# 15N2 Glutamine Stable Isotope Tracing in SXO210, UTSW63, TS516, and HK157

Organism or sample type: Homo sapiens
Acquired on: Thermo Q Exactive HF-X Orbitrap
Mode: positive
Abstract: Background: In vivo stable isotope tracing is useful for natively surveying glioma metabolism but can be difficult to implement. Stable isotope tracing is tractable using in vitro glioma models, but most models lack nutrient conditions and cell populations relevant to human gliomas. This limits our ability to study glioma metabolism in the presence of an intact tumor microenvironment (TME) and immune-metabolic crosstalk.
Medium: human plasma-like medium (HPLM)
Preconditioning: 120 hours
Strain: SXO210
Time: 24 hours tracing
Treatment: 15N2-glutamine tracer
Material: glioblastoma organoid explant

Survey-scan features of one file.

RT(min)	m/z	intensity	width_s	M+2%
6.71	101.071	2.7e5	6	-
6.71	186.123	2.3e5	9	-
6.71	230.185	2.3e5	13	-
6.71	130.108	2.0e5	8	-
6.71	80.049	1.7e5	14	-
6.71	164.127	1.6e5	9	-
6.71	113.071	1.2e5	6	-
6.71	152.047	1.2e5	12	-
6.71	228.195	1.1e5	9	-
6.71	109.076	1.1e5	13	-
6.71	86.071	1.0e5	8	-
6.71	233.914	8.9e4	8	-
6.71	89.071	8.9e4	15	-
6.71	116.081	8.5e4	9	-
6.71	246.206	7.9e4	9	-
6.71	431.084	7.8e4	12	-
6.71	214.099	7.6e4	9	-
6.71	198.087	7.5e4	6	-
6.71	252.170	7.1e4	10	-
6.71	427.910	7.1e4	10	-
6.71	119.083	7.0e4	13	-
6.71	139.017	6.9e4	10	-
6.71	224.127	6.8e4	10	-
6.71	181.032	6.8e4	14	-
6.71	97.991	6.8e4	12	-
6.71	202.180	6.7e4	15	-
6.71	360.957	6.3e4	7	-
6.71	213.093	5.4e4	14	-
6.71	310.175	5.2e4	8	-
6.71	246.996	5.1e4	9	-
6.71	193.133	5.0e4	6	-
6.71	165.965	5.0e4	14	-
6.71	120.090	4.9e4	14	-
6.71	80.954	4.9e4	10	-
6.71	196.003	4.8e4	7	-
6.71	247.003	4.5e4	13	-
6.71	113.090	3.8e4	14	-
6.73	204.123	1.3e6	7	-
6.73	354.167	1.2e5	7	-
6.73	112.978	8.4e4	10	-
6.73	388.225	8.3e4	10	-
6.73	225.042	6.6e4	12	-
6.73	125.107	5.0e4	15	-
6.75	262.110	8.8e4	13	-
6.75	427.222	8.8e4	6	-
6.75	176.875	7.8e4	9	-
6.75	82.052	6.7e4	10	-
6.75	318.946	6.7e4	15	-
6.75	365.072	6.3e4	5	-
6.75	195.120	5.6e4	27	-
6.75	95.085	4.6e4	12	-
6.75	210.133	4.3e4	13	-
6.75	448.119	4.3e4	13	-
6.75	244.190	4.0e4	9	-
6.76	234.076	1.3e6	8	-
6.76	203.138	8.3e5	8	-
6.76	283.069	6.9e5	9	-
6.76	299.042	3.9e5	10	-
6.76	477.202	2.3e5	5	-
6.76	499.185	2.0e5	5	-
6.76	298.153	1.9e5	8	-
6.76	166.107	1.5e5	10	-
6.76	450.192	1.4e5	6	-
6.76	359.055	1.2e5	7	-
6.76	472.173	1.1e5	8	-
6.76	302.113	1.1e5	8	-
6.76	213.123	9.9e4	8	-
6.76	502.372	7.9e4	19	-
6.76	181.033	7.8e4	6	-
6.76	373.097	6.6e4	14	-
6.76	315.016	6.2e4	7	-
6.76	354.283	6.0e4	8	-
6.76	130.050	5.5e4	7	-
6.76	339.035	5.2e4	7	-
6.76	181.073	4.8e4	12	-
6.76	186.073	3.9e4	7	-
6.78	88.076	1.5e6	28	-
6.78	144.982	1.2e6	12	-
6.78	104.070	6.4e5	10	-
6.78	164.091	6.3e5	9	-
6.78	297.158	5.4e5	7	-
6.78	158.012	1.7e5	7	-
6.78	318.078	1.5e5	8	-
6.78	270.147	1.4e5	10	-
6.78	200.996	1.2e5	6	-
6.78	195.031	1.1e5	15	-
6.78	346.330	1.1e5	9	-
6.78	183.061	9.4e4	15	-
6.78	141.065	9.2e4	5	-
6.78	148.096	7.9e4	14	-
6.78	235.912	7.9e4	7	-
6.78	403.177	7.1e4	9	-
6.78	546.397	7.0e4	12	-
6.78	165.113	6.9e4	14	-
6.78	266.865	6.8e4	12	-
6.78	213.159	6.7e4	10	-
6.78	124.024	6.1e4	10	-
6.78	377.227	5.1e4	16	-
6.78	209.041	4.9e4	13	-
6.78	414.319	4.5e4	8	-
6.78	143.081	4.5e4	16	-
6.78	186.995	4.0e4	14	-
6.80	112.087	6.2e5	19	-
6.80	106.086	6.0e5	12	-
6.82	171.112	1.2e6	8	-
6.82	78.956	4.8e5	57	-
6.82	120.101	3.1e5	7	-
6.82	178.107	2.1e5	7	-
6.82	131.118	1.4e5	5	-
6.82	97.039	8.9e4	15	-
6.84	162.149	6.7e5	7	-
6.84	446.118	2.5e5	15	-
6.84	464.141	2.1e5	15	-
6.86	165.050	1.6e6	8	-
6.86	140.002	1.3e6	14	-
6.86	144.927	1.2e6	36	-
6.86	206.991	8.5e5	25	-
6.86	199.038	6.8e5	20	-
6.86	162.131	5.7e5	6	-
6.86	402.178	3.7e5	8	-
6.86	230.139	3.0e5	13	-
6.86	447.115	2.4e5	5	-
6.86	223.063	2.1e5	16	-
6.86	163.968	1.9e5	5	-
6.86	295.102	1.8e5	5	-
6.86	86.060	1.7e5	9	-
6.88	162.035	5.6e5	13	-
6.88	262.980	5.2e5	13	-
6.88	154.004	3.9e5	18	-
6.90	162.072	8.9e5	9	-
6.90	79.990	6.7e5	26	-
6.90	222.004	4.1e5	23	-
6.92	225.203	1.1e6	14	-
6.92	208.990	5.4e5	29	-
6.94	184.094	1.3e6	9	-
6.94	200.068	8.0e5	7	-
6.94	162.657	7.0e5	13	-
6.94	161.570	7.0e5	8	-
6.94	104.992	5.9e5	29	-
6.94	85.028	5.2e5	11	-
6.94	182.031	5.0e5	14	-
6.94	199.000	4.5e5	30	-
6.94	300.468	4.4e5	13	-
6.94	278.954	2.9e5	9	-
6.96	163.109	1.4e6	11	-
6.96	225.201	9.9e5	8	-
6.96	161.546	2.9e5	8	-
6.98	222.054	9.2e5	22	-
6.98	123.055	3.7e5	27	-
7.00	165.054	1.1e6	8	-
7.00	160.901	7.7e5	18	-
7.01	136.075	1.1e6	8	-
7.01	371.100	5.1e5	21	-
7.01	77.803	2.7e5	11	-
7.01	77.860	2.3e5	15	-
7.01	103.815	2.3e5	6	-
7.03	139.050	1.2e6	7	-
7.03	128.953	1.1e6	7	-
7.03	123.044	5.0e5	6	-
7.03	91.054	4.7e5	20	-
7.05	147.117	4.2e5	20	-
7.05	447.115	3.1e5	25	-
7.05	147.043	2.8e5	8	-
7.05	369.120	2.2e5	13	-
7.07	105.042	3.3e5	7	-
7.11	105.104	8.6e5	15	-
7.11	105.110	5.8e5	9	-
7.11	103.828	5.5e5	8	-
7.11	104.387	4.7e5	9	-
7.13	105.130	1.7e5	14	-
7.13	87.044	1.0e5	26	-
7.17	162.899	1.4e5	10	-
7.17	226.090	1.1e5	11	-
7.19	97.076	2.7e5	24	-
7.19	322.909	2.0e5	6	-
7.19	89.071	1.5e5	24	-
7.19	76.039	1.3e5	14	-
7.22	204.122	3.7e5	18	-
7.22	385.151	1.7e5	24	-
7.24	155.010	1.9e5	6	-
7.26	137.045	9.1e4	14	-
7.28	99.055	2.6e5	34	-
7.28	105.042	1.9e5	23	-
7.28	106.114	1.6e5	9	-
7.28	304.898	1.3e5	22	-
7.28	320.872	1.3e5	18	-
7.28	116.107	9.0e4	16	-
7.28	164.128	7.2e4	16	-
7.28	250.891	5.5e4	13	-
7.30	477.211	1.4e5	10	-
7.30	166.097	1.2e5	16	-
7.30	155.081	8.4e4	14	-
7.30	239.148	7.6e4	16	-
7.30	356.068	4.2e4	8	-
7.32	136.021	1.5e5	23	-
7.32	421.172	6.9e4	12	-
7.32	72.044	6.6e4	13	-
7.32	210.997	6.3e4	12	-
7.32	175.090	5.5e4	13	-
7.32	228.089	5.2e4	7	-
7.34	146.980	6.4e5	28	-
7.34	338.883	1.8e5	22	-
7.34	313.142	1.6e5	23	-
7.34	403.179	1.4e5	13	-
7.34	502.371	1.4e5	10	-
7.34	279.092	9.4e4	14	-
7.34	182.084	9.4e4	9	-
7.34	88.021	8.8e4	8	-
7.34	206.101	6.2e4	12	-
7.34	404.174	6.1e4	9	-
7.34	386.152	6.0e4	10	-
7.34	159.112	4.2e4	8	-
7.36	104.127	7.3e5	14	-
7.36	126.102	2.8e5	15	-
7.36	122.056	1.9e5	20	-
7.36	284.132	1.6e5	12	-
7.36	311.133	1.4e5	15	-
7.36	371.112	1.2e5	10	-
7.36	102.055	1.1e5	10	-
7.36	365.172	9.7e4	14	-
7.36	333.167	9.4e4	8	-
7.36	310.200	7.9e4	9	-
7.36	386.123	7.2e4	10	-
7.36	188.091	6.4e4	5	-
7.36	145.985	4.4e4	9	-
7.38	194.117	2.7e5	20	-
7.38	104.116	2.0e5	9	-
7.38	172.152	1.0e5	21	-
7.38	322.076	1.0e5	13	-
7.38	382.875	7.9e4	10	-
7.38	294.875	7.6e4	7	-
7.38	117.065	5.1e4	9	-
7.40	171.112	1.0e6	10	-
7.40	198.088	2.9e5	8	-
7.40	136.061	2.3e5	15	-
7.40	100.112	1.5e5	13	-
7.40	166.053	1.3e5	7	-
7.40	95.024	8.8e4	8	-
7.40	100.075	8.0e4	12	-
7.40	129.065	7.7e4	10	-
7.40	117.102	6.6e4	9	-
7.40	388.127	5.3e4	10	-
7.40	862.799	4.5e4	9	-
7.42	112.087	1.3e6	18	-
7.42	132.076	1.0e6	6	-
7.42	385.127	1.0e6	9	-
7.42	125.071	5.0e5	16	-
7.42	252.143	4.5e5	13	-
7.42	194.102	4.0e5	14	-
7.42	164.091	2.1e5	13	-
7.42	186.123	2.1e5	23	-
7.42	174.086	1.8e5	13	-
7.42	113.034	1.7e5	7	-
7.42	101.071	1.5e5	20	-
7.42	405.197	8.6e4	12	-
7.42	786.161	8.4e4	8	-
7.42	382.042	7.5e4	17	-
7.42	146.081	7.0e4	13	-
7.42	596.214	5.3e4	7	-
7.42	84.081	4.9e4	8	-
7.42	266.171	4.2e4	7	-
7.44	114.091	6.8e5	48	-
7.44	176.091	1.2e5	6	-
7.44	263.072	1.1e5	8	-
7.44	112.895	9.5e4	14	-
7.44	130.086	9.5e4	17	-
7.44	148.096	9.2e4	10	-
7.44	102.034	8.3e4	9	-
7.44	398.848	7.7e4	9	-
7.44	224.127	7.0e4	6	-
7.44	207.017	6.6e4	13	-
7.44	222.083	5.2e4	8	-
7.44	128.081	5.1e4	7	-
7.46	247.139	4.8e5	9	-
7.46	166.107	2.6e5	18	-
7.46	114.073	1.6e5	24	-
7.46	80.948	1.2e5	17	-
7.47	90.091	5.6e5	28	-
7.47	152.047	1.6e5	13	-
7.47	111.055	1.6e5	15	-
7.47	226.179	1.4e5	6	-
7.47	209.041	1.1e5	12	-
7.47	125.107	7.9e4	12	-
7.47	114.055	7.1e4	12	-
7.47	518.899	5.6e4	8	-
7.47	98.919	5.1e4	7	-
7.51	124.087	8.5e5	32	-
7.51	230.139	3.1e5	25	-
7.53	86.060	5.4e5	8	-
7.53	194.117	3.7e5	9	-
7.55	214.090	2.4e5	8	-
7.57	247.166	7.5e5	11	-
7.59	192.014	5.8e5	6	-
7.59	210.053	4.6e5	5	-
7.61	249.155	8.9e5	10	-
7.61	464.142	4.9e5	8	-
7.61	295.102	4.7e5	9	-
7.63	184.073	1.1e6	10	-
7.63	115.050	7.1e5	15	-
7.63	131.660	6.2e5	9	-
7.63	77.802	4.1e5	18	-
7.65	176.040	5.8e5	8	-
7.65	72.055	5.4e5	17	-
7.65	77.859	4.1e5	8	-
7.66	87.079	7.9e5	9	-
7.66	264.143	6.6e5	9	-
7.66	190.129	5.6e5	9	-
7.68	300.469	8.2e5	16	-
7.68	247.057	6.2e5	7	-
7.70	102.055	1.2e6	15	-
7.70	87.055	6.2e5	16	-
7.70	223.062	4.6e5	13	-
7.72	74.060	8.1e5	12	-
7.72	132.495	6.2e5	16	-
7.74	131.660	6.3e5	7	-
7.76	248.112	1.1e6	6	-
7.76	210.053	5.6e5	11	-
7.76	77.847	3.3e5	7	-
7.80	131.060	9.7e5	10	-
7.82	336.085	1.4e6	7	-
7.82	91.058	1.3e6	15	-
7.82	137.045	8.1e5	9	-
7.82	371.100	6.9e5	16	-
7.82	332.955	6.7e5	9	-
7.82	134.083	5.6e5	8	-
7.82	795.057	4.6e5	6	-
7.83	440.059	1.5e6	5	-
7.83	523.045	1.4e6	7	-
7.83	773.074	1.2e6	7	-
7.83	715.061	1.1e6	9	-
7.83	110.005	1.0e6	6	-
7.83	104.070	8.9e5	12	-
7.83	717.058	7.2e5	6	-
7.83	420.013	6.6e5	9	-
7.83	70.066	4.4e5	7	-
7.85	274.091	1.5e6	6	-
7.85	713.064	1.4e6	7	-
7.85	711.067	1.2e6	7	-
7.85	163.977	1.1e6	8	-
7.85	398.031	1.1e6	8	-
7.85	235.041	8.1e5	7	-
7.85	273.017	4.8e5	7	-
7.85	402.142	3.7e5	7	-
7.85	108.011	3.4e5	8	-
7.85	212.037	3.4e5	5	-
7.87	185.959	9.5e5	11	-
7.87	126.025	8.5e5	7	-
7.87	310.112	6.2e5	6	-
7.87	290.133	4.9e5	8	-
7.89	250.050	1.3e6	5	-
7.89	107.083	1.1e6	10	-
7.89	80.049	7.7e5	15	-
7.89	149.065	5.4e5	9	-
7.89	201.933	5.0e5	6	-
7.89	221.083	4.5e5	7	-
7.89	91.054	3.9e5	16	-
7.89	463.977	2.7e5	8	-
7.91	317.172	1.5e6	5	-
7.91	106.077	9.5e5	10	-
7.91	339.084	5.6e5	7	-
7.91	105.799	4.3e5	8	-
7.91	316.981	4.1e5	10	-
7.91	85.047	2.9e5	8	-
7.93	103.052	7.2e5	14	-
7.95	131.019	8.1e5	11	-
7.95	101.071	5.8e5	11	-
7.95	149.061	4.7e5	15	-
7.95	96.922	1.8e5	12	-
7.97	185.031	5.3e5	7	-
7.97	170.055	3.7e5	7	-
7.97	153.041	3.2e5	6	-
7.99	193.034	1.1e6	8	-
7.99	169.058	8.5e5	8	-
7.99	209.007	6.3e5	9	-
7.99	114.073	2.5e5	11	-
7.99	157.097	1.7e5	13	-
7.99	105.042	1.6e5	26	-
8.00	147.080	3.7e5	7	-
8.00	191.040	2.2e5	5	-
8.00	248.057	2.0e5	6	-
8.02	325.051	4.5e5	7	-
8.02	147.110	2.1e5	8	-
8.04	82.065	2.2e5	9	-
8.04	208.169	1.1e5	11	-
8.06	102.091	2.4e5	20	-
8.06	101.059	9.6e4	7	-
8.08	86.060	1.4e6	9	-
8.08	87.044	1.2e6	8	-
8.08	105.067	4.2e5	7	-
8.08	664.113	2.7e5	8	-
8.08	186.123	1.9e5	22	-
8.08	202.179	1.4e5	6	-
8.08	347.033	1.2e5	7	-
8.08	311.133	1.2e5	7	-
8.08	170.096	7.1e4	9	-
8.10	184.063	6.1e5	13	-
8.10	100.075	1.5e5	10	-
8.10	109.101	9.0e4	10	-
8.12	155.042	1.3e6	5	-
8.12	87.055	1.1e6	9	-
